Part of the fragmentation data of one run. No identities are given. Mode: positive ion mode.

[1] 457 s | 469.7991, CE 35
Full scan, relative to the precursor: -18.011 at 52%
89.059,100%
97.906,47%
98.072,53%
119.125,52%
133.085,89%
335.805,60%

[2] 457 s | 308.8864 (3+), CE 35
97.726,8%
100.082,9%
104.577,8%
107.323,8%
110.018,8%
112.852,8%
115.865,17%
129.085,8%
152.033,11%
167.881,22%
173.461,100%
185.891,13%
188.545,12%
208.962,12%
239.285,13%
257.876,70%
264.173,12%
285.871,26%
322.196,14%
367.993,15%
538.288,13%
820.414,17%

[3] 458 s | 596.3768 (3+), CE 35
148.512,35%
151.841,42%
153.928,49%
171.985,39%
173.458,100%
177.111,47%
177.832,40%
177.841,42%
205.595,47%
221.138,76%
262.272,45%
298.294,55%
374.649,52%
481.990,55%
492.716,52%
579.481,63%
672.551,53%

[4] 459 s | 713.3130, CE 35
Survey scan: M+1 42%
84.050,41%
89.060,100%
133.086,57%
136.076,89%
144.922,47%
204.827,54%
345.010,46%
702.586,44%

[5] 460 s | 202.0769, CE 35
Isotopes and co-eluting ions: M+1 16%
102.091,5%
202.077,100%

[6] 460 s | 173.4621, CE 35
57.991,53%
60.906,51%
86.060,100%
96.076,56%
106.056,52%
139.074,57%
149.023,53%

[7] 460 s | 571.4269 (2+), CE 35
129.538,21%
133.085,100%
142.674,24%
147.336,31%
147.346,40%
147.356,70%
147.366,28%
147.376,45%
173.459,57%
177.111,61%
199.627,29%
246.686,29%
256.527,30%
257.878,27%
394.362,38%
410.797,32%
458.516,28%
848.158,45%

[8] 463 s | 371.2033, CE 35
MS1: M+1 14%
70.065,72%
89.059,42%
91.074,20%
371.203,100%

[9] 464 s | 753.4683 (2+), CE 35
128.277,21%
129.133,17%
129.251,21%
133.085,100%
142.141,18%
146.531,21%
147.334,20%
147.343,39%
147.352,40%
147.361,49%
147.370,39%
147.379,26%
173.458,38%
173.465,31%
177.111,51%
204.935,22%
210.354,20%
228.921,22%
241.637,26%
277.114,24%
453.208,31%
504.046,29%
542.578,27%
552.373,34%
624.436,31%
768.834,32%
877.760,33%
964.998,33%
1263.091,28%

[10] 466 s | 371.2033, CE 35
70.065,73%
89.059,54%
163.155,49%
175.060,39%
180.838,43%
182.099,36%
371.203,100%

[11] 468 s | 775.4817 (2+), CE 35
133.085,39%
173.463,100%
343.337,11%
355.196,16%
433.565,11%
516.135,12%
583.275,12%
747.343,11%
777.182,12%
796.115,13%
1036.359,14%
1091.754,12%
1164.040,13%
1386.483,13%
1474.272,17%

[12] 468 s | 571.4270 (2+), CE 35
114.925,21%
115.264,21%
120.875,19%
123.894,22%
133.085,100%
137.921,27%
144.322,23%
144.631,24%
147.339,48%
147.346,43%
147.356,62%
147.364,48%
147.373,45%
147.382,37%
148.005,25%
149.378,27%
161.723,30%
173.458,30%
177.111,52%
377.884,34%
380.655,37%
412.931,32%
428.760,38%
510.997,35%

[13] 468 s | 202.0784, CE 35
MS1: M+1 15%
64.884,3%
82.030,3%
83.035,3%
87.949,3%
111.148,3%
154.904,3%
202.077,100%

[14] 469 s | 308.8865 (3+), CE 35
97.321,5%
97.495,4%
98.191,5%
98.604,5%
109.066,5%
114.975,6%
115.864,13%
122.990,7%
126.634,7%
144.959,8%
173.458,100%
173.468,19%
179.292,9%
210.553,10%
241.309,9%
257.876,30%
280.891,14%
285.870,19%
334.402,9%
469.267,11%
632.386,9%
663.331,11%

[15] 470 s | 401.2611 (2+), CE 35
89.059,60%
93.212,25%
101.579,29%
111.415,28%
111.941,33%
133.085,43%
147.342,58%
147.351,79%
147.360,91%
147.371,60%
147.381,39%
147.388,38%
162.435,37%
165.188,43%
173.463,100%
189.887,44%
314.323,44%
317.837,49%
332.579,55%
356.150,46%
417.831,47%
509.626,50%
604.274,48%

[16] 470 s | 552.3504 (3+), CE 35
147.332,73%
147.340,93%
147.348,83%
147.356,100%
147.366,96%
147.373,70%
147.382,44%
162.993,49%
173.456,61%
173.463,90%
177.111,89%
189.081,51%
216.002,54%
243.032,52%
250.690,64%
270.606,58%
302.707,58%
302.727,60%
403.326,71%
420.139,67%
446.066,68%
454.501,59%
471.639,63%
890.521,76%
930.043,63%
992.812,70%
1085.872,68%

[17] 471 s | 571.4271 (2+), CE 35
113.285,20%
133.085,100%
133.122,26%
144.272,25%
147.333,35%
147.341,37%
147.350,39%
147.358,69%
147.368,38%
147.376,39%
154.975,29%
157.985,26%
173.461,62%
177.111,55%
177.363,29%
178.901,27%
196.821,35%
221.137,50%
291.709,37%
364.948,35%
395.344,35%
415.258,37%
450.248,35%
539.320,45%
539.970,33%
842.138,36%
918.948,41%
1006.627,38%
1026.412,40%

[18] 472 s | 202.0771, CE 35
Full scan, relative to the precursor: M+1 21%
55.904,4%
57.070,3%
102.091,7%
202.077,100%

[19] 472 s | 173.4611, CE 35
50.902,39%
54.693,40%
57.099,39%
63.662,49%
71.306,41%
73.747,45%
91.372,41%
97.156,41%
111.312,45%
132.038,42%
147.348,65%
147.356,87%
147.366,73%
147.377,52%
173.461,100%

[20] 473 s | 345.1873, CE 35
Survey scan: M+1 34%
73.906,26%
132.163,35%
186.207,31%
345.188,100%

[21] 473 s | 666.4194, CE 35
86.953,27%
87.043,32%
89.059,100%
133.085,96%
226.052,28%
375.352,29%
420.509,29%
597.402,33%

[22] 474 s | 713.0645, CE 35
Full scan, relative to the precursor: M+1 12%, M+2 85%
88.064,5%
89.060,9%
133.086,5%
177.044,29%
179.041,31%
181.038,11%
232.045,7%
246.108,4%
283.051,33%
285.048,100%
287.045,59%
289.041,6%
336.053,6%
338.052,24%
340.049,23%
393.052,5%
421.992,4%
472.970,4%
650.167,5%

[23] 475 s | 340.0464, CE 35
64.292,7%
64.871,8%
70.531,7%
73.697,7%
76.351,7%
77.860,7%
79.344,8%
79.585,7%
84.367,8%
92.244,7%
96.799,7%
100.011,9%
116.723,7%
121.628,7%
126.963,7%
141.752,7%
173.462,100%
225.490,8%

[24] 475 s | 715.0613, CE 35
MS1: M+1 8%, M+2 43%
88.064,5%
112.860,6%
177.044,41%
179.041,64%
181.038,17%
195.205,5%
232.044,8%
283.051,28%
285.048,100%
287.045,95%
289.042,29%
312.802,5%
338.052,24%
340.049,39%
342.045,9%
347.866,6%
540.252,6%

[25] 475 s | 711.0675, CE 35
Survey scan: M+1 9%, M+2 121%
87.044,4%
88.895,4%
89.060,6%
133.086,4%
152.846,4%
177.044,48%
179.041,30%
181.038,5%
230.047,5%
232.044,10%
283.051,78%
285.048,100%
287.045,30%
336.055,14%
338.052,29%
339.111,4%
340.049,18%
391.054,6%
418.126,5%
443.290,4%

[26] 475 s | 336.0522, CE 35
74.328,19%
85.180,17%
99.462,19%
121.413,17%
134.047,20%
149.983,17%
173.461,100%
192.721,18%
233.870,17%

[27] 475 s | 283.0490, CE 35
64.749,7%
64.797,6%
66.553,6%
67.882,6%
76.201,7%
80.734,8%
89.059,11%
90.680,7%
101.557,6%
102.725,7%
132.938,8%
140.798,9%
173.462,100%
206.430,7%

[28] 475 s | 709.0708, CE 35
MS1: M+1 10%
89.060,8%
133.086,6%
177.044,51%
179.041,14%
230.047,8%
283.051,100%
285.048,46%
295.965,5%
336.054,30%
338.051,21%
375.239,5%
514.576,4%
524.573,5%

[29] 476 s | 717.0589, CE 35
160.839,6%
177.044,24%
179.041,42%
181.038,27%
283.051,7%
285.048,71%
287.045,100%
289.042,48%
291.039,10%
338.051,11%
340.049,31%
342.046,29%
345.871,6%
393.051,7%
462.014,6%
646.509,6%

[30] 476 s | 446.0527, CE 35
71.037,77%
88.063,100%
137.101,41%
179.040,80%
188.036,51%
303.272,52%

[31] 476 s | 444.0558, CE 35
71.037,63%
86.096,63%
88.063,100%
126.060,61%
146.868,56%
177.043,75%
179.039,58%
401.980,70%

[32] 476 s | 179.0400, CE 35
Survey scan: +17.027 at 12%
61.997,67%
94.895,64%
109.100,70%
164.040,100%

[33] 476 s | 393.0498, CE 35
129.138,88%
275.035,89%
290.776,100%

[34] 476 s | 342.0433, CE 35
61.957,97%
87.044,87%
111.020,100%
217.772,100%

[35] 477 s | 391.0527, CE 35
75.056,100%
88.063,78%
133.094,79%
280.126,85%
346.154,88%

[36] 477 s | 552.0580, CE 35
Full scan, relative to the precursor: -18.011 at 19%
88.063,23%
89.059,35%
139.137,20%
149.084,20%
177.043,74%
179.040,97%
283.049,45%
285.046,100%
287.043,38%
304.193,23%
338.049,31%
505.159,21%

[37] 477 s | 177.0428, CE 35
53.962,66%
54.048,74%
89.044,81%
94.898,79%
103.023,66%
113.011,69%
130.161,75%
135.926,95%
153.936,100%
174.807,74%

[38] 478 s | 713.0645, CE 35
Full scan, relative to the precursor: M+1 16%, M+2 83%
88.064,4%
90.060,2%
148.049,2%
177.044,32%
179.041,34%
181.038,7%
224.774,2%
230.046,3%
232.045,6%
234.041,2%
283.051,40%
285.048,100%
287.045,57%
289.042,8%
336.055,10%
338.052,32%
339.050,2%
340.049,27%
342.045,3%
391.056,5%
393.052,4%

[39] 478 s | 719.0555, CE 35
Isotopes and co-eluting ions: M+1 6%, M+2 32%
119.984,13%
132.950,10%
179.041,26%
181.038,28%
184.196,10%
283.050,11%
285.048,31%
287.045,100%
289.042,67%
291.039,16%
340.049,32%
342.047,32%
344.042,12%
372.832,12%
481.565,11%
640.872,11%
688.541,11%

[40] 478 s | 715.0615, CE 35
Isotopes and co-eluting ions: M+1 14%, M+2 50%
177.044,58%
179.041,100%
181.038,33%
232.044,5%
283.051,14%
285.048,58%
287.045,59%
289.042,19%
321.710,4%
336.053,4%
338.051,33%
340.049,37%
342.046,15%
527.018,4%
656.153,4%

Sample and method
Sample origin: Homo sapiens
Mass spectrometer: Obitrap ID-X Tribrid
Method: HILIC, positive ESI, metabolomics
Decomposition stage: Fresh
Material: tibial bone
Time: 2-10 days (fresh, pre-placement)
Clinical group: deceased body donor
Dataset: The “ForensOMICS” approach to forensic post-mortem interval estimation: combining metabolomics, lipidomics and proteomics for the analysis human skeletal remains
